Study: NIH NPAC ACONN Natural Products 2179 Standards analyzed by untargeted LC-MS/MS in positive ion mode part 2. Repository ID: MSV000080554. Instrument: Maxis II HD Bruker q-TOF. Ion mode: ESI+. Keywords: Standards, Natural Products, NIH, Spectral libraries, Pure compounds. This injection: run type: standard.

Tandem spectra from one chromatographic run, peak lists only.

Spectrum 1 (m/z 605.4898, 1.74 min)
(137.9244 135)
(152.9479 521)
(155.9358 171)
(170.9571 1000)
(188.9696 219)
(536.4913 160)
(545.4886 849)
(545.9932 252)
(546.4871 172)
(575.5027 259)

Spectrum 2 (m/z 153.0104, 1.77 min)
(78.9966 471)
(79.0223 160)
(90.9782 160)
(97.0088 1000)
(101.0152 299)
(104.9935 145)
(118.0173 293)
(123.0080 221)
(140.9817 402)
(141.0159 409)

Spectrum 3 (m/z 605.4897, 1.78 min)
(152.9467 344)
(153.9480 81)
(155.9341 159)
(170.9582 1000)
(188.9670 85)
(545.4893 584)
(545.9891 190)
(546.4899 100)
(565.9753 73)
(575.4901 137)

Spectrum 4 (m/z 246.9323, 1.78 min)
(125.0007 195)
(143.0124 369)
(143.9850 183)
(153.8954 188)
(159.0076 1000)
(168.9180 298)
(168.9935 234)
(171.9051 337)
(186.9293 605)
(187.0035 487)

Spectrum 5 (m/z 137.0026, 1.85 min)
(77.9901 244)
(78.9923 105)
(86.0037 234)
(86.9928 1000)
(87.9287 112)
(95.0088 729)
(95.9993 786)
(97.0011 235)
(104.0142 461)
(118.9481 131)

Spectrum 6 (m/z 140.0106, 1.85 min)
(78.9965 240)
(80.9911 196)
(97.0058 1000)
(99.0061 452)
(101.9935 128)
(110.0138 298)
(117.0164 240)
(124.9675 186)
(125.0259 140)
(125.9749 137)

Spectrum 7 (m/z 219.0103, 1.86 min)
(115.0528 43)
(134.9588 69)
(138.9980 36)
(140.9970 80)
(143.9308 46)
(143.9836 211)
(158.0166 37)
(158.9585 158)
(158.9830 80)
(159.0084 1000)

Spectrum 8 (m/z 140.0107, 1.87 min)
(78.9959 241)
(93.9816 187)
(97.0074 1000)
(99.0085 464)
(118.9939 118)
(119.0182 298)
(124.9659 197)
(125.9731 135)
(127.9804 137)
(135.1397 126)

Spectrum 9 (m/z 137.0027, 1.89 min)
(77.9877 195)
(86.0036 233)
(86.9928 359)
(95.0087 1000)
(95.9979 583)
(96.9987 111)
(99.0052 100)
(102.9539 142)
(104.0144 607)
(116.0064 280)

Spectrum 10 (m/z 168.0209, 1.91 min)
(92.9939 139)
(100.0019 446)
(100.9968 303)
(101.9990 694)
(102.9982 148)
(108.0184 1000)
(109.0122 193)
(120.9799 181)
(134.9207 134)
(138.0201 405)

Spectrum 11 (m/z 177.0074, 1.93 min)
(86.0033 261)
(86.9992 143)
(95.0093 1000)
(96.0029 215)
(104.0149 543)
(105.0143 191)
(116.0060 205)
(117.0038 153)
(117.9997 123)
(125.0109 139)

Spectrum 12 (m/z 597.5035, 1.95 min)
(154.9877 120)
(172.9987 125)
(451.5038 131)
(453.9575 100)
(519.4958 294)
(519.9883 138)
(528.4944 1000)
(529.0042 278)
(529.4950 123)
(565.9686 141)

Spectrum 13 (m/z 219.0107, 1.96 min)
(84.8720 110)
(97.0076 98)
(140.9982 492)
(143.9833 714)
(152.9685 176)
(158.9519 370)
(159.0066 1000)
(160.9767 89)
(201.0002 267)
(219.0091 408)

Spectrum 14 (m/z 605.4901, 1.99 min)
(152.9472 384)
(155.9351 173)
(170.9572 1000)
(188.9679 210)
(247.9237 101)
(489.4800 136)
(545.4912 837)
(545.9880 165)
(546.4919 134)
(575.4896 102)

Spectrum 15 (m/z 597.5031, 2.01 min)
(136.9753 68)
(172.9971 86)
(442.4846 72)
(451.4926 67)
(507.4977 92)
(519.4910 231)
(520.0018 73)
(528.4973 1000)
(529.0004 172)
(565.9689 91)

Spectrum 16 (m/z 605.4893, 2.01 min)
(137.9236 144)
(152.9465 389)
(155.9366 218)
(170.9582 1000)
(172.9539 108)
(545.4911 907)
(545.9878 201)
(546.4835 119)
(565.9725 156)
(575.4957 162)

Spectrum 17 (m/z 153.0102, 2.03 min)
(78.9967 334)
(97.0084 1000)
(101.0145 413)
(108.9895 157)
(109.0112 144)
(110.0204 274)
(123.0080 325)
(140.9811 268)
(141.0153 247)
(141.9871 136)

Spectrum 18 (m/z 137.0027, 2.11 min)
(76.9983 85)
(77.9883 303)
(86.0045 63)
(86.9927 816)
(87.9983 62)
(91.9879 47)
(95.0101 1000)
(95.9987 882)
(104.0151 458)
(116.0068 230)

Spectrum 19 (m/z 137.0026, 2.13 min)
(77.9859 133)
(86.0032 412)
(86.9921 582)
(87.9973 77)
(95.0098 1000)
(95.9994 471)
(96.9986 69)
(104.0150 424)
(107.0031 110)
(116.0052 85)

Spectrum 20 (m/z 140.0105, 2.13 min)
(79.0009 530)
(80.9942 746)
(97.0081 765)
(99.0032 1000)
(101.9949 683)
(106.0799 365)
(106.9519 689)
(117.0136 537)
(124.9659 446)
(129.9733 346)

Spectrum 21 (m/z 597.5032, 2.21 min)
(153.0208 146)
(289.0720 192)
(290.0776 103)
(498.5033 144)
(507.5009 159)
(519.4939 234)
(520.4821 104)
(528.4991 1000)
(529.0073 150)
(537.5042 117)

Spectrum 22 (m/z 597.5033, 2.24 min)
(136.9736 86)
(154.9886 113)
(172.9974 117)
(395.4870 73)
(507.5173 76)
(519.4918 294)
(520.0047 70)
(528.4989 1000)
(528.9953 163)
(529.4598 71)

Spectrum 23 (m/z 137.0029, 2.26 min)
(77.9896 90)
(86.0024 150)
(86.9931 680)
(87.9994 58)
(95.0100 1000)
(95.9982 515)
(97.0011 67)
(104.0161 427)
(116.0064 155)
(125.0101 84)

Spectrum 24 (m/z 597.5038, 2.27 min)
(154.9877 119)
(172.9964 120)
(498.4905 94)
(519.4956 164)
(519.9881 79)
(528.4985 1000)
(528.9880 183)
(537.4982 155)
(545.4892 71)
(565.9637 93)

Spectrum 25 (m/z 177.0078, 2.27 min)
(86.0030 295)
(95.0095 1000)
(96.0045 256)
(97.0060 115)
(104.0138 389)
(105.0130 87)
(116.0049 216)
(117.0037 160)
(118.0000 121)
(147.0058 109)

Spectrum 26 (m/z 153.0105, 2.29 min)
(78.9952 469)
(88.9923 134)
(90.9763 156)
(97.0080 1000)
(101.0125 130)
(104.9962 147)
(110.0187 444)
(123.0070 200)
(140.9833 497)
(141.0169 422)

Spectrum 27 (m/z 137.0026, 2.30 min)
(76.9982 149)
(77.9873 257)
(86.0039 177)
(86.9931 487)
(88.0026 80)
(95.0096 988)
(95.9992 1000)
(104.0137 445)
(116.0081 235)
(116.9962 97)

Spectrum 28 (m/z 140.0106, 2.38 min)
(78.9963 916)
(80.9944 806)
(93.0158 214)
(97.0066 1000)
(99.0039 783)
(109.0172 183)
(110.9850 264)
(111.9988 196)
(117.0135 240)
(124.9687 275)

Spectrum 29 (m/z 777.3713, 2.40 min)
(79.0209 1000)
(85.0290 184)
(145.0513 213)
(337.2202 122)
(338.2202 152)
(339.2327 218)
(356.2320 219)
(357.2442 518)
(375.2539 831)
(376.2574 203)

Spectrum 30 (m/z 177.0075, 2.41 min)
(86.0039 363)
(87.0006 160)
(95.0096 1000)
(96.0063 361)
(104.0145 679)
(105.0130 150)
(116.0058 266)
(117.0038 160)
(126.0096 134)
(146.0093 94)

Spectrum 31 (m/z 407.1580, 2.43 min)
(98.9775 157)
(119.0848 205)
(159.1219 148)
(201.0079 232)
(219.0222 351)
(237.0297 729)
(255.0445 188)
(279.0424 1000)
(337.1484 163)
(346.1614 181)

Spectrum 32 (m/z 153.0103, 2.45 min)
(78.9964 215)
(97.0075 1000)
(101.0183 169)
(104.9960 132)
(109.0136 205)
(110.0197 137)
(118.0168 165)
(123.0090 321)
(138.9998 169)
(140.9806 442)

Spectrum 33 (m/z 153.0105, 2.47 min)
(78.9975 504)
(90.9486 163)
(97.0068 1000)
(101.0156 374)
(108.9905 192)
(110.0187 277)
(123.0098 338)
(139.0009 174)
(140.9802 417)
(141.0147 228)

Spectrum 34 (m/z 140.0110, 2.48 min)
(78.9972 612)
(88.0131 384)
(88.9884 408)
(97.0090 881)
(97.9970 677)
(99.0030 1000)
(101.9946 604)
(125.0017 475)
(125.9735 683)
(127.9888 384)

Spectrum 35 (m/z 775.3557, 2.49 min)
(79.0197 1000)
(83.0485 195)
(85.0285 281)
(129.0550 146)
(145.0477 195)
(175.1480 161)
(291.2143 140)
(337.2173 447)
(353.2145 191)
(355.2288 691)

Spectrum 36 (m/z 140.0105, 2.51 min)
(88.9943 205)
(97.0088 1000)
(98.9884 396)
(99.0022 654)
(101.9925 191)
(102.9983 154)
(110.0103 321)
(116.9286 152)
(117.0153 216)
(123.0253 154)

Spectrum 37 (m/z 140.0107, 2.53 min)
(69.9813 207)
(78.9961 765)
(80.9918 347)
(88.9921 268)
(97.0077 1000)
(99.0014 421)
(106.9922 209)
(110.0077 230)
(117.0069 250)
(125.9736 292)

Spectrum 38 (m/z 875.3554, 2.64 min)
(97.0294 256)
(183.0439 352)
(255.0623 899)
(306.0805 202)
(365.0830 244)
(387.1033 1000)
(611.1512 204)
(773.2062 173)
(836.3509 702)
(836.8560 807)

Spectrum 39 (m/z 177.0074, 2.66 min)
(86.0028 240)
(86.9941 148)
(95.0097 1000)
(96.0028 345)
(104.0147 403)
(105.0113 129)
(116.0062 277)
(117.0031 146)
(117.9973 133)
(125.0103 156)

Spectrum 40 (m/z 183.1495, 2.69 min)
(70.9582 336)
(72.9368 374)
(90.9479 562)
(116.9093 270)
(117.9742 271)
(123.9944 1000)
(134.9219 679)
(144.9908 462)
(152.9317 618)
(167.9562 299)

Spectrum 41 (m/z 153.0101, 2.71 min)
(78.9968 303)
(90.9795 222)
(97.0083 1000)
(101.0147 191)
(104.9991 216)
(118.0159 193)
(122.9707 222)
(123.0104 108)
(140.9793 219)
(141.0193 273)

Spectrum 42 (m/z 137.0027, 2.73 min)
(77.9891 219)
(86.0038 355)
(86.9930 744)
(87.9956 107)
(95.0094 1000)
(95.9987 585)
(97.0028 100)
(104.0143 453)
(116.0070 135)
(125.0111 73)

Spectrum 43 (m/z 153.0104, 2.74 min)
(74.9294 147)
(78.9985 353)
(97.0074 1000)
(101.0142 187)
(104.9959 114)
(110.0204 260)
(118.0173 130)
(123.0073 228)
(140.9792 378)
(141.0172 219)

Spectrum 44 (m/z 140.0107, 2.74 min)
(78.9955 156)
(80.9864 199)
(97.0064 1000)
(99.0030 781)
(101.9964 228)
(118.9922 202)
(122.9697 168)
(124.9646 285)
(136.9338 163)
(137.9536 185)

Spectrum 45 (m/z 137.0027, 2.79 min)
(77.9872 207)
(78.9889 87)
(86.0044 236)
(86.9939 574)
(87.9974 154)
(95.0092 1000)
(95.9989 709)
(97.0037 124)
(104.0155 430)
(116.0059 126)

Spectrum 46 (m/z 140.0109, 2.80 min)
(88.9925 267)
(96.9884 312)
(97.0071 542)
(99.0033 1000)
(99.9965 114)
(110.9921 114)
(115.0550 214)
(122.9856 239)
(124.9633 343)
(125.9742 173)

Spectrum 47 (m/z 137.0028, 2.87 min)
(76.9979 98)
(77.9875 240)
(86.0047 246)
(86.9928 605)
(95.0098 1000)
(95.9977 479)
(97.0029 70)
(104.0160 359)
(107.0020 77)
(116.0059 437)

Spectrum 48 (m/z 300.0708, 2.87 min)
(79.0208 318)
(98.9766 751)
(116.9842 443)
(134.9951 323)
(141.0713 446)
(143.0032 558)
(161.0133 656)
(179.0224 1000)
(221.0211 894)
(239.0290 462)

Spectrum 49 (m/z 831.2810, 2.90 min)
(154.0726 51)
(167.0865 65)
(185.0950 51)
(259.0982 95)
(315.0584 46)
(427.1396 1000)
(428.1382 196)
(429.1503 246)
(470.2165 323)
(471.2264 94)

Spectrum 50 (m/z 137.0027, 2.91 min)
(77.9876 583)
(86.0044 367)
(86.9928 1000)
(95.0092 988)
(95.9998 986)
(97.0065 206)
(104.0136 850)
(105.0023 96)
(106.9993 85)
(116.0063 159)

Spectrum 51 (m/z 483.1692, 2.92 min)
(79.0212 787)
(157.1067 220)
(167.0811 155)
(187.0844 130)
(241.0938 162)
(257.0764 152)
(321.0621 182)
(349.1106 158)
(405.2286 135)
(423.2556 1000)

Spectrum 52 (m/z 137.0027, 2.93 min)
(76.9992 137)
(77.9883 146)
(86.0039 224)
(86.9931 611)
(87.9282 62)
(95.0095 1000)
(95.9996 515)
(104.0145 464)
(116.0061 180)
(125.0133 92)

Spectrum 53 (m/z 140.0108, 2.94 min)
(78.9991 341)
(80.9941 278)
(97.0063 532)
(99.0050 1000)
(104.0140 291)
(117.0163 286)
(118.9949 201)
(124.9659 358)
(125.9732 234)
(131.9958 187)

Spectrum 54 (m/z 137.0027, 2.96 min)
(76.9986 97)
(77.9884 167)
(86.0022 163)
(86.9929 584)
(87.9906 68)
(95.0092 1000)
(95.9988 635)
(97.0048 103)
(104.0147 538)
(125.0117 61)

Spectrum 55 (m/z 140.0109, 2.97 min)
(78.9955 149)
(80.9911 236)
(97.0072 1000)
(99.0041 876)
(109.9823 108)
(110.0089 109)
(115.0177 147)
(117.0139 118)
(119.0153 248)
(124.9681 158)

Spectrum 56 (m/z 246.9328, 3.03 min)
(90.9045 177)
(125.0020 247)
(140.9967 279)
(143.0109 518)
(143.9849 407)
(153.8948 199)
(159.0072 1000)
(171.9045 499)
(186.9288 469)
(187.0028 551)

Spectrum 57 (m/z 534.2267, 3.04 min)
(95.0863 365)
(134.9792 549)
(152.9907 855)
(171.0022 458)
(189.1648 336)
(194.9972 372)
(208.9797 467)
(226.9917 1000)
(250.9924 805)
(269.0002 763)

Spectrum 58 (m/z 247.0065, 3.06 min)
(90.9025 185)
(125.0037 232)
(140.9977 204)
(143.0134 615)
(143.9823 274)
(159.0071 1000)
(168.9914 374)
(171.9068 350)
(186.9282 717)
(187.0038 937)

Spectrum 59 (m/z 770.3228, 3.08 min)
(95.0867 440)
(137.1328 420)
(161.1333 1000)
(183.1199 382)
(185.0100 390)
(189.0105 592)
(189.1306 554)
(279.0398 930)
(395.0964 475)
(437.0993 436)

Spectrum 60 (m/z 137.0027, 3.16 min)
(77.9876 192)
(86.0032 229)
(86.9928 469)
(87.9959 76)
(94.9886 55)
(95.0098 1000)
(95.9997 503)
(97.0026 81)
(104.0140 311)
(116.0083 62)
